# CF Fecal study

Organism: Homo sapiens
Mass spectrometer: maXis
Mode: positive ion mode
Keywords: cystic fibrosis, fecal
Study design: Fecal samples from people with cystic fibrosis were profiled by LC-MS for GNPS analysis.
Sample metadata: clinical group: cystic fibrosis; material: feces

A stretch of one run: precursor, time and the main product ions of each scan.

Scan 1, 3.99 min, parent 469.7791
461.2656;100
133.0860;80
177.1123;52
461.7669;33
458.7875;32
450.2746;32
221.1381;30
469.7766;27
232.1296;25
210.1169;24
188.1030;23
254.1425;20
166.0901;19
243.1503;18
199.1247;17
459.2897;17
450.7783;17
265.1653;16
144.0773;16
276.1560;12
155.0983;11
462.2683;9

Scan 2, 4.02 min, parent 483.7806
133.0862;100
177.1124;94
221.1383;52
188.1023;38
166.0901;35
210.1154;32
232.1291;28
144.0766;27
243.1503;26
199.1244;25
472.7903;18
265.1642;16
254.1429;16
472.2860;14
155.0977;11
483.7793;10
134.0904;9
178.1152;9
276.1548;9
102.0680;8
309.1914;8
124.0804;8

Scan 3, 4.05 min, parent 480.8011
177.1115;100
133.0855;87
221.1382;49
243.1497;40
199.1245;35
188.1023;31
144.0782;28
472.2827;20
265.1627;20
309.1898;17
232.1301;16
210.1142;15
166.0914;13
103.0368;13
155.0998;12
472.7871;12
102.0672;12
222.1446;12
480.8003;11
353.2140;7
397.2421;7
230.1528;7

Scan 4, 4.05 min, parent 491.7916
177.1125;100
133.0862;92
199.1257;59
221.1390;57
155.0989;42
243.1516;27
265.1634;20
124.0797;14
102.0665;13
146.0933;11
309.1899;7
483.2797;7
175.0965;6
134.0895;6
353.2179;5
480.8000;5
178.1163;5
327.2002;5
222.1428;4
168.1066;4
472.2864;4
210.1154;3

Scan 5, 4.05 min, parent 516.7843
516.7845;100
505.7932;53
505.2916;47
514.3053;37
513.8026;34
177.1121;23
133.0858;22
210.1161;18
188.1031;18
506.2950;17
254.1422;16
232.1296;15
144.0767;15
166.0901;14
276.1552;13
514.8088;8
221.1393;7
506.7965;7
515.2264;6
178.1150;5
305.1572;3
320.1792;3

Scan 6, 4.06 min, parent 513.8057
133.0861;100
177.1123;94
221.1388;60
513.8037;40
505.2928;36
199.1257;33
243.1509;30
155.0987;28
502.8135;22
265.1646;22
505.7937;18
102.0667;14
503.3152;12
232.1282;11
124.0798;11
494.3008;11
254.1433;10
188.1032;9
210.1154;9
144.0767;9
494.8010;8
309.1906;8

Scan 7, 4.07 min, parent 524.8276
133.0862;100
177.1124;87
221.1386;61
524.8273;45
243.1516;30
516.3134;29
210.1165;24
265.1645;24
188.1030;23
199.1251;22
232.1296;19
254.1434;18
166.0901;17
309.1906;13
353.2176;13
102.0670;12
516.8146;12
124.0804;11
276.1542;11
295.6895;11
144.0765;11
155.0987;9

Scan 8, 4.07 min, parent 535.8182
535.8188;100
527.3051;96
524.8278;66
133.0860;62
527.8069;53
177.1121;43
525.3300;31
533.3401;27
221.1389;18
254.1426;18
232.1295;17
528.3082;17
533.8416;17
516.3151;16
525.8290;15
210.1163;14
188.1030;12
144.0767;11
516.8145;10
276.1551;10
166.0897;9
265.1646;8

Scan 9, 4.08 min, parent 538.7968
538.7977;100
535.8177;46
536.3198;41
527.8059;39
527.3048;36
177.1122;24
133.0860;19
536.8212;15
232.1298;15
528.3069;15
144.0767;14
254.1415;13
210.1166;11
166.0900;11
188.1035;9
276.1553;8
221.1369;7
298.1686;5
134.0885;4
528.8095;4
189.1078;3
265.1651;2

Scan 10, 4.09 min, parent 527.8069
133.0862;100
177.1122;83
221.1383;46
232.1284;40
210.1163;40
188.1026;32
166.0901;28
199.1246;28
265.1641;26
243.1500;25
144.0771;19
254.1408;19
276.1545;18
155.0987;17
524.8254;14
527.8024;14
525.3306;13
516.8181;12
353.2141;11
309.1896;11
102.0665;11
178.1146;11

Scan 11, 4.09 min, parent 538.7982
177.1125;100
133.0861;80
221.1387;66
199.1255;41
243.1517;37
155.0990;28
265.1646;27
538.7986;22
102.0676;15
536.3176;12
535.8181;10
527.8046;10
124.0799;9
309.1903;9
527.3046;9
528.3060;8
287.1772;7
175.0968;6
134.0897;6
222.1414;6
178.1150;6
188.1032;5

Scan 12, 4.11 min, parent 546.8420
133.0862;100
177.1124;63
221.1387;45
546.8414;29
243.1510;20
538.3267;19
102.0671;18
199.1252;18
265.1649;17
232.1293;14
124.0802;13
210.1154;13
188.1022;12
538.8273;12
166.0894;12
309.1905;10
353.2170;9
178.1155;8
155.0984;8
276.1555;7
254.1420;7
144.0768;7

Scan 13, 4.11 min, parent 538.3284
177.1127;100
133.0864;90
221.1387;60
199.1257;45
155.0992;33
243.1519;28
265.1648;23
124.0806;14
538.3204;14
102.0674;13
309.1909;9
146.0932;8
175.0969;8
178.1160;7
353.2164;5
134.0900;5
397.2432;5
527.8027;4
219.1223;4
131.0690;4
535.8126;4
527.3062;4

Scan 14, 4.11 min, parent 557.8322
557.8313;100
549.3174;82
133.0859;67
177.1125;50
546.8402;41
549.8196;37
555.3538;35
547.3425;27
221.1387;22
555.8555;22
199.1241;13
232.1290;13
550.3199;12
265.1643;12
144.0766;12
254.1436;12
210.1160;11
547.8428;10
243.1519;9
102.0674;9
276.1557;9
188.1026;8

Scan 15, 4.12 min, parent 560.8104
177.1126;100
133.0862;86
221.1389;62
560.8113;52
199.1256;43
243.1516;35
265.1650;33
557.8301;33
558.3311;27
549.3175;19
155.0997;18
549.8200;17
558.8333;13
102.0674;12
287.1773;11
124.0805;10
178.1158;8
550.3193;8
146.0935;8
353.2142;8
309.1929;8
397.2420;8

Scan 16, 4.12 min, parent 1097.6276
1097.6304;100
133.0871;17
1092.6790;12
1094.6687;10
1093.6644;8
177.1129;7
231.1705;5
1076.6311;5
1095.6791;4
371.0867;4
421.1748;3
1095.8212;3
303.1686;3

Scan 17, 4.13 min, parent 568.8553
133.0864;100
177.1126;80
568.8543;49
221.1388;41
199.1251;21
102.0676;20
243.1510;18
265.1652;18
124.0802;16
232.1295;16
166.0900;15
188.1027;14
560.8414;14
254.1425;13
560.3381;13
210.1165;12
353.2172;12
309.1907;11
295.6909;10
155.0986;9
144.0767;8
230.1521;8

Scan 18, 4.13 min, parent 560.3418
177.1127;100
133.0861;81
221.1390;70
199.1251;45
243.1511;39
265.1642;30
155.0988;23
102.0677;14
124.0810;12
309.1903;12
557.8327;11
558.3302;8
287.1779;7
146.0932;7
549.3202;7
178.1157;6
397.2418;6
549.8162;5
131.0712;5
175.0972;5
117.0907;4
134.0892;4

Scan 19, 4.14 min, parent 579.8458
579.8444;100
133.0862;44
571.3307;44
571.8319;33
568.8528;33
577.3661;31
577.8682;30
177.1122;28
569.3550;25
572.3338;13
221.1382;11
569.8558;9
144.0771;8
265.1645;7
254.1422;7
243.1512;7
166.0889;6
102.0672;6
232.1304;6
298.1686;6
155.0990;5
210.1166;5

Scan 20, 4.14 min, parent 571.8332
133.0861;100
177.1120;75
221.1382;41
210.1171;30
232.1292;26
254.1416;23
188.1037;20
571.8309;18
569.3544;18
568.8529;17
265.1653;15
276.1555;15
166.0895;14
243.1508;14
144.0775;13
569.8563;12
199.1252;12
353.2137;11
155.0979;10
178.1160;10
102.0677;9
560.3380;9

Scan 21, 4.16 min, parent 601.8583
601.8575;100
133.0857;36
599.3795;34
593.3436;31
599.8807;30
177.1114;28
593.8437;27
590.8668;25
591.3682;23
221.1382;14
594.3468;9
144.0770;9
591.8682;8
102.0671;7
188.1022;6
265.1642;5
124.0795;5
276.1548;5
232.1291;4
243.1503;4
582.3525;4
254.1420;4

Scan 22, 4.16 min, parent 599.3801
599.3784;100
133.0858;66
590.8660;55
593.3452;46
591.3673;43
177.1121;40
593.8452;22
144.0766;17
591.8684;13
221.1378;13
102.0671;11
124.0798;9
254.1436;8
265.1649;8
594.3453;7
232.1293;6
582.3536;6
178.1156;6
188.1023;6
134.0889;6
131.0690;5
276.1561;5

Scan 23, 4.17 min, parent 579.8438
177.1122;100
133.0858;90
221.1380;74
243.1510;48
199.1251;42
265.1647;33
155.0991;22
579.8412;18
309.1904;17
353.2154;13
146.0936;13
287.1769;12
102.0664;12
124.0793;10
568.8513;9
571.3259;9
327.2014;8
175.0943;7
577.8643;7
397.2440;7
178.1152;7
529.3221;6

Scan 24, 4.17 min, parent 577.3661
133.0854;100
177.1116;29
577.3672;27
571.3321;22
221.1383;20
568.8528;19
166.0911;13
569.3546;13
571.8357;12
102.0669;12
232.1309;9
353.2123;8
135.0944;8
210.1137;8
180.1043;8
254.1387;7
560.3298;7
103.0352;7
371.2223;7
331.1738;6
525.2784;6
117.0910;6

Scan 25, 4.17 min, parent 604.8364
133.0861;100
177.1123;95
221.1386;72
601.8552;47
243.1512;46
265.1654;45
604.8387;40
199.1250;38
602.3585;34
602.8572;22
593.3425;21
102.0672;21
309.1904;20
287.1765;19
155.0995;18
593.8433;16
124.0802;16
353.2155;11
146.0938;10
175.0970;10
144.0775;9
594.3487;9

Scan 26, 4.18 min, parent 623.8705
623.8701;100
622.0293;81
621.3931;44
133.0858;38
621.8947;36
177.1122;28
615.3557;22
612.8809;22
613.3810;17
615.8576;14
144.0762;12
221.1382;11
613.8823;8
540.0064;6
616.3601;6
265.1642;5
124.0798;4
166.0896;4
155.0996;4
232.1284;4
102.0678;3
188.1033;3

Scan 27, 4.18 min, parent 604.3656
133.0856;100
177.1122;91
221.1385;65
243.1512;40
265.1634;32
199.1246;31
155.0978;25
601.8560;23
102.0666;22
602.3574;21
124.0800;18
287.1769;15
178.1150;12
146.0926;9
593.3404;9
117.0900;9
222.1398;9
602.8566;8
309.1897;8
353.2165;8
144.0770;7
397.2413;6

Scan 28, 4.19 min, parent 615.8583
133.0860;100
177.1119;78
612.8786;43
221.1384;37
254.1416;29
613.3771;23
613.8830;20
265.1653;20
232.1303;20
210.1162;15
615.8553;14
188.1011;14
276.1552;14
144.0768;14
102.0670;14
298.1662;12
175.0964;11
604.8678;11
317.7015;11
243.1497;9
124.0797;9
295.6896;8

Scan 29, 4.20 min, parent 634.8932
133.0862;100
634.8913;55
177.1117;44
221.1377;34
309.1917;19
265.1638;16
124.0813;15
144.0753;15
626.3820;15
243.1502;14
254.1417;13
232.1268;13
295.6901;12
102.0676;12
317.7020;10
298.1676;9
199.1248;8
134.0880;8
210.1154;8
166.0894;7
274.1792;7
276.1541;7

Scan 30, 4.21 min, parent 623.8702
622.0292;100
177.1118;23
133.0857;23
221.1380;16
243.1514;13
265.1644;9
623.8691;8
199.1249;6
540.0018;6
621.8936;6
621.3909;4
102.0661;4
309.1896;4
615.3573;4
287.1768;4
155.0987;3
124.0805;3
117.0887;3
477.9890;3
612.8739;3
144.0759;3
613.3799;3

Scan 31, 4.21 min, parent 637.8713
133.0856;100
177.1122;83
634.8924;44
221.1384;43
635.3898;29
232.1296;26
178.1134;26
265.1650;23
635.8958;23
210.1170;20
295.6888;19
254.1415;19
166.0893;18
637.8748;18
124.0798;17
188.1031;15
144.0754;15
102.0682;14
276.1567;13
397.2422;13
309.1917;12
199.1266;12

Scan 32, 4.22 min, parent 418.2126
294.1353;100
418.2111;81
133.0851;78
155.0985;39
177.1115;36
295.1393;31
146.0935;29
416.3015;18
249.1366;15
124.0813;15
221.1413;10
166.0886;9
102.0667;8
235.1233;8
168.1069;7
371.2327;7
178.1137;7
164.0986;7
416.2658;6
199.1211;6
227.1371;6
219.1185;6

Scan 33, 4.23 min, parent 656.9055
133.0858;100
177.1121;71
656.9038;52
221.1379;28
295.6882;19
265.1653;18
134.0874;17
243.1534;16
102.0661;15
232.1264;13
124.0803;13
210.1180;12
254.1415;12
155.0979;10
309.1895;10
178.1151;9
317.7046;9
252.1651;9
144.0762;8
405.7558;8
298.1653;8
146.0932;8

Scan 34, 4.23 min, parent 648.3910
133.0858;100
177.1120;81
221.1384;75
199.1247;44
243.1503;42
265.1651;42
645.8795;31
155.0980;31
646.3840;26
124.0808;20
309.1907;19
102.0681;18
377.1431;15
146.0939;13
529.3215;12
646.8847;12
178.1167;12
134.0896;12
379.1588;12
243.0881;11
266.1659;11
353.2154;11

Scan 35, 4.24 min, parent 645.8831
177.1119;100
133.0857;90
221.1382;45
243.1492;44
265.1648;35
643.9060;24
131.0701;22
645.8782;22
199.1219;20
333.0580;20
377.1469;19
643.3974;19
124.0824;18
644.0103;17
309.1899;17
102.0670;16
155.0988;16
244.0917;14
287.1772;13
178.1177;12
634.8893;12
378.1515;12

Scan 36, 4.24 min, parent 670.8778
133.0858;100
177.1120;85
221.1372;58
670.8795;51
667.8947;40
243.1514;37
265.1646;33
124.0804;31
668.3942;26
377.1465;25
199.1261;22
668.8995;21
309.1902;21
102.0668;17
266.1664;16
155.0982;14
468.1643;14
144.0773;13
353.2188;11
379.1581;11
397.2412;10
175.0980;10

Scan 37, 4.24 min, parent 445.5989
133.0858;100
177.1119;95
155.0984;49
221.1375;36
199.1252;30
146.0934;27
102.0673;24
166.0875;15
124.0798;12
265.1637;11
175.0942;9
283.1711;9
190.1172;8
144.0751;8
243.1489;7
309.1911;6
188.1058;6
178.1155;6
164.1039;6
168.1070;6
134.0885;5
353.2159;5

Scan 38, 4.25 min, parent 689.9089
133.0860;100
689.9066;95
177.1119;73
687.4315;54
687.9306;51
265.1635;27
124.0799;27
102.0683;27
144.0770;27
678.9166;22
681.3951;19
166.0903;19
679.4166;17
377.1457;17
221.1382;17
146.0935;14
155.1009;13
199.1259;10
244.0949;10
243.1514;10
379.1631;9
353.2124;8

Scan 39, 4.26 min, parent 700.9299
133.0857;100
177.1137;70
700.9289;47
377.1450;25
155.1004;23
102.0668;16
221.1383;16
333.0667;15
124.0785;15
117.0896;15
254.1425;14
693.4166;13
265.1634;12
134.0882;11
146.0909;11
166.0878;10
295.6967;10
303.1696;10
427.7585;10
298.1688;9
309.1956;9
317.7043;9

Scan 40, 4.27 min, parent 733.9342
733.9328;100
133.0859;68
731.4567;61
731.9567;52
177.1110;50
144.0771;25
166.0895;21
722.9381;14
124.0804;13
725.9177;13
221.1402;12
178.1161;10
188.1029;10
199.1277;9
265.1646;8
377.1433;8
155.0961;7
199.0929;7
724.4525;7
723.4422;7
723.9403;7
146.0945;7

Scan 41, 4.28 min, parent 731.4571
133.0859;100
177.1114;96
731.4584;89
144.0773;46
124.0802;24
166.0903;23
723.4426;21
221.1378;21
155.0993;19
725.4243;16
722.9385;16
102.0682;13
164.1021;12
379.1572;12
199.1178;12
175.0969;12
178.1154;11
113.0580;11
213.1541;10
123.1176;10
355.2430;10
427.2040;10

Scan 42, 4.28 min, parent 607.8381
145.0495;100
177.1110;73
221.1368;62
607.8385;60
133.0856;52
199.1254;46
265.1646;36
124.0799;33
243.1509;31
155.0980;28
102.0670;24
271.1424;23
605.8593;23
146.0932;23
229.1549;17
605.3643;17
233.1019;15
244.1494;15
560.3475;12
597.3467;11
587.8489;11
587.2857;11

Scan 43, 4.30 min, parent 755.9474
133.0855;100
755.9510;66
177.1113;38
753.4681;38
144.0770;35
377.1474;19
166.0871;18
753.9655;18
134.0890;16
221.1364;15
379.1592;15
175.0964;13
124.0782;13
155.0985;11
378.1523;11
102.0673;10
244.0964;10
303.1624;10
747.4301;9
283.1813;8
631.2945;8
526.2976;8

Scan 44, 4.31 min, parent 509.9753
177.1127;100
133.0857;87
221.1390;62
155.0980;32
265.1637;30
243.1496;30
188.1025;30
199.1247;29
146.0924;28
210.1169;20
144.0788;20
232.1266;16
166.0903;15
102.0682;15
309.1879;15
178.1142;15
124.0812;15
353.2170;13
168.1061;11
180.1000;11
175.0972;10
276.1531;9

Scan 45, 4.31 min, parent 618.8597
373.1742;100
540.0044;80
464.2161;54
374.1811;37
558.0192;32
254.1427;26
477.9954;24
145.0512;23
466.2306;22
615.2309;21
155.1001;21
299.1376;20
465.2226;20
616.3046;20
589.3038;20
133.0863;19
568.8532;19
177.1128;19
496.2424;19
134.0902;18
421.2308;18
610.3460;18

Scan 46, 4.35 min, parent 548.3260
133.0851;100
177.1121;97
221.1385;76
199.1252;61
155.0986;38
102.0676;30
265.1648;29
210.1150;28
243.1521;25
146.0924;24
144.0768;22
232.1331;18
134.0895;18
353.2147;16
309.1902;14
117.0890;14
371.2263;14
188.1007;14
254.1423;13
166.0880;12
164.1067;12
397.2427;12

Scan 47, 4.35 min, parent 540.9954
177.1123;100
133.0853;55
221.1383;49
184.1331;32
199.1250;29
265.1641;27
188.1018;23
155.0986;22
254.1407;22
243.1492;21
102.0677;19
244.0961;19
144.0762;17
146.0934;17
232.1286;17
124.0809;16
353.2168;15
166.0883;15
309.1888;12
379.1584;12
377.1471;11
243.0880;11

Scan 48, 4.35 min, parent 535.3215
177.1121;100
133.0858;95
221.1378;77
124.0796;53
199.1242;51
155.1001;30
243.1513;28
146.0928;27
265.1646;20
222.1407;14
188.1012;13
102.0668;13
254.1395;13
178.1125;12
379.1600;12
287.1791;11
303.1690;10
195.1226;10
295.1909;9
117.0947;9
131.0658;9
175.0981;9

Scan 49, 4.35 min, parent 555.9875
133.0857;100
221.1381;66
177.1116;64
155.0980;39
243.1502;30
188.1046;28
166.0885;27
199.1249;25
124.0808;22
265.1628;20
210.1153;19
144.0751;18
232.1279;18
102.0667;17
276.1544;17
309.1905;17
377.1421;16
168.1067;14
244.0943;13
254.1421;11
322.1934;11
554.3198;10

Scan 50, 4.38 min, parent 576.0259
221.1385;100
177.1117;92
133.0860;69
199.1248;47
102.0663;35
146.0925;32
265.1641;32
155.1002;30
243.1505;19
254.1421;18
124.0805;15
178.1136;14
287.1750;14
309.1892;13
175.0968;13
188.1007;13
232.1282;12
144.0767;12
261.1291;12
276.1616;11
131.0694;11
195.0893;10

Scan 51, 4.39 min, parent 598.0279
133.0859;100
177.1118;79
221.1368;48
124.0801;32
243.1498;26
144.0744;26
265.1635;21
178.1158;21
199.1231;20
188.1005;17
166.0902;16
155.1002;16
102.0667;16
287.1732;12
190.1191;12
276.1564;12
232.1285;11
210.1165;10
317.6995;10
146.0948;9
254.1444;9
298.1674;9

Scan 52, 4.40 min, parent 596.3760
177.1108;100
133.0857;70
221.1374;54
199.1246;51
265.1635;36
155.0988;31
243.1512;29
146.0920;20
124.0800;18
102.0678;16
166.0874;11
111.0719;11
168.1060;10
175.0972;10
309.1888;10
232.1285;9
353.2189;9
144.0772;9
188.1054;9
397.2396;9
188.0725;7
593.3190;7

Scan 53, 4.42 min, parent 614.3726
133.0858;100
177.1114;62
221.1384;35
199.1237;29
243.1501;26
265.1619;25
155.0981;22
210.1170;20
144.0755;20
124.0797;20
102.0672;18
146.0934;16
229.1239;14
397.2383;14
353.2141;12
188.1039;11
254.1406;11
276.1529;11
178.1145;10
166.0885;10
117.0916;9
309.1860;9

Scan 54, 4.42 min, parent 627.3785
133.0858;100
177.1115;66
221.1365;42
265.1633;28
199.1244;27
155.0985;25
243.1515;23
144.0777;19
210.1182;16
287.1751;16
188.1040;13
627.3802;12
397.2426;12
124.0808;11
254.1414;11
134.0889;11
159.1027;10
624.0344;10
222.1392;10
102.0671;9
146.0936;9
166.0879;9

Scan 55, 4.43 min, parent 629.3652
133.0852;100
221.1378;81
177.1110;77
199.1238;45
265.1613;32
166.0898;32
243.1547;30
155.0981;28
276.1529;27
144.0777;25
256.1607;24
102.0657;23
298.1665;21
232.1293;20
188.1019;20
168.1069;19
178.1136;19
146.0927;18
211.1201;17
254.1433;16
124.0792;16
175.0981;15

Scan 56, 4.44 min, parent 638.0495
177.1116;100
133.0857;99
221.1371;88
199.1245;54
243.1497;46
265.1640;29
124.0798;29
155.0987;27
146.0952;25
102.0690;23
144.0799;22
287.1749;18
309.1948;17
320.1824;16
175.0947;14
190.1187;14
254.1422;13
134.0887;13
168.1075;13
547.3370;13
212.1347;12
188.1000;11

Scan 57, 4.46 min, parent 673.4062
133.0855;100
177.1114;74
221.1367;46
124.0810;22
166.0913;21
144.0754;20
199.1239;20
210.1136;18
180.1023;14
146.0938;14
102.0663;13
134.0888;13
161.1148;12
298.1707;12
155.0960;12
254.1428;12
265.1642;11
287.1796;10
671.4476;10
232.1285;9
188.1003;8
671.4029;8

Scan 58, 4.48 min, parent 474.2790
216.1231;100
329.2051;40
357.2009;26
217.1251;12
474.2781;8
330.2105;8
331.2171;5
166.0877;5
133.0843;4
160.0614;4
358.2065;4
291.1678;4
307.1441;4
188.0996;4
177.1136;4
124.0744;3
221.1346;3
268.0483;3
208.0957;3
359.2048;3
347.0998;3
303.1731;3

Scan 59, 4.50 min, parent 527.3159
177.1119;100
133.0853;94
221.1383;48
155.1001;48
102.0672;32
146.0934;32
265.1648;30
166.0895;25
124.0800;24
199.1246;19
190.1230;17
212.1268;17
309.1888;17
243.1504;17
232.1305;15
503.3062;12
208.1361;12
117.0885;11
180.1028;10
210.1169;10
178.1146;10
525.2826;10

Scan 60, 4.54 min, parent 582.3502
177.1116;100
133.0856;78
221.1384;44
102.0671;37
155.0987;29
124.0793;28
265.1650;26
146.0942;25
199.1252;23
243.1507;20
232.1267;15
309.1902;14
168.1062;14
166.0883;13
134.0862;12
188.1010;12
353.2103;12
144.0770;11
190.1197;10
254.1428;10
210.1157;10
117.0897;10
